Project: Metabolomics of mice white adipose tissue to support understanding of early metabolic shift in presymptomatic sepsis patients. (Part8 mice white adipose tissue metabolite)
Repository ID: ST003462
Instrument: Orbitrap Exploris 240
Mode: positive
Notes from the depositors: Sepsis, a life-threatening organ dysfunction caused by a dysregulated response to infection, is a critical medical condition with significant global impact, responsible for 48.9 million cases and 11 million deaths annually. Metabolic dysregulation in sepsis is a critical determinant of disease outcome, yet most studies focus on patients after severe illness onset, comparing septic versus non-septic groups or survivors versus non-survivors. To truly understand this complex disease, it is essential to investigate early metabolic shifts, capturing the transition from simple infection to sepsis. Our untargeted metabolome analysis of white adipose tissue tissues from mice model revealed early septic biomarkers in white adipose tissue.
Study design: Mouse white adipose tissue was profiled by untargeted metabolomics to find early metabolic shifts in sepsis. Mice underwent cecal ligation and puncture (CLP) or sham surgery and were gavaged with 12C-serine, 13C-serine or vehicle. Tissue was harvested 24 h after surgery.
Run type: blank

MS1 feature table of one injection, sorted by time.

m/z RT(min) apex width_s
365.303 12.75 8.1e4 28
246.178 12.75 7.2e4 9
491.309 12.75 6.8e4 7
503.799 12.75 6.6e4 37
288.290 12.75 6.4e4 12
467.301 12.75 6.4e4 15
361.222 12.75 6.2e4 7
202.144 12.75 5.5e4 18
804.490 12.76 6.7e4 22
269.211 12.76 6.4e4 9
304.942 12.76 5.3e4 4
584.473 12.77 3.7e5 12
422.311 12.77 7.8e4 12
133.959 12.77 7.4e4 12
67.054 12.77 6.7e4 9
121.954 12.77 6.4e4 15
431.777 12.77 6.3e4 14
152.969 12.78 6.3e4 25
489.315 12.78 6.2e4 11
522.597 12.78 6.1e4 8
104.071 12.78 5.7e4 5
546.488 12.79 7.8e4 28
187.096 12.79 6.4e4 16
285.221 12.80 1.2e5 7
557.348 12.80 1.0e5 117
127.112 12.80 7.5e4 18
172.170 12.80 6.8e4 93
125.107 12.80 6.2e4 12
521.773 12.80 6.0e4 25
206.988 12.81 8.1e4 22
469.295 12.81 8.0e4 34
279.231 12.81 7.0e4 18
595.372 12.81 6.9e4 17
647.560 12.81 6.4e4 29
88.022 12.81 6.2e4 8
200.165 12.81 5.6e4 5
540.447 12.82 4.4e5 12
760.464 12.82 6.9e4 9
625.588 12.82 6.7e4 12
315.253 12.82 6.5e4 12
330.009 12.82 5.5e4 8
565.855 12.84 8.5e4 33
89.071 12.84 8.3e4 55
632.277 12.84 6.7e4 19
221.154 12.84 5.8e4 6
135.080 12.84 4.8e4 6
243.195 12.85 6.5e4 5
267.268 12.85 6.1e4 13
185.154 12.85 5.7e4 8
73.969 12.86 6.2e4 5
309.241 12.86 6.1e4 14
215.164 12.86 6.1e4 8
719.703 12.86 6.1e4 4
631.894 12.86 5.7e4 4
496.421 12.87 3.5e5 13
445.120 12.88 1.1e5 7
494.173 12.88 9.2e4 5
359.243 12.88 6.4e4 12
225.185 12.88 6.1e4 12
203.107 12.88 5.6e4 4
70.073 12.89 8.4e4 42
177.956 12.89 7.1e4 53
352.306 12.89 5.1e4 5
499.765 12.89 5.1e4 5
87.085 12.90 1.8e5 6
423.275 12.90 9.0e4 8
716.552 12.90 8.8e4 7
193.159 12.90 6.8e4 15
106.086 12.90 6.5e4 5
246.178 12.90 6.4e4 9
184.133 12.90 5.7e4 9
287.149 12.90 5.3e4 6
207.174 12.91 7.5e4 51
125.107 12.91 6.4e4 12
313.178 12.91 5.6e4 7
257.267 12.91 5.3e4 12
391.342 12.92 8.2e4 5
287.269 12.92 8.0e4 35
253.143 12.92 7.5e4 25
716.437 12.92 6.6e4 7
304.261 12.93 2.9e5 6
237.221 12.93 7.0e4 8
653.407 12.93 6.5e4 19
452.395 12.95 3.3e5 13
587.868 12.95 6.7e4 7
143.107 12.95 6.5e4 42
408.368 12.96 1.5e5 14
481.817 12.96 9.0e4 48
183.174 12.96 7.9e4 43
207.159 12.96 7.2e4 23
135.969 12.96 6.4e4 9
265.253 12.96 5.9e4 5
318.264 12.96 5.8e4 5
372.319 12.96 5.6e4 6
168.102 12.96 5.5e4 6
672.525 12.97 1.2e5 6
543.842 12.97 7.6e4 41
144.102 12.97 6.6e4 5
245.051 12.97 6.1e4 25
481.891 12.97 5.3e4 7
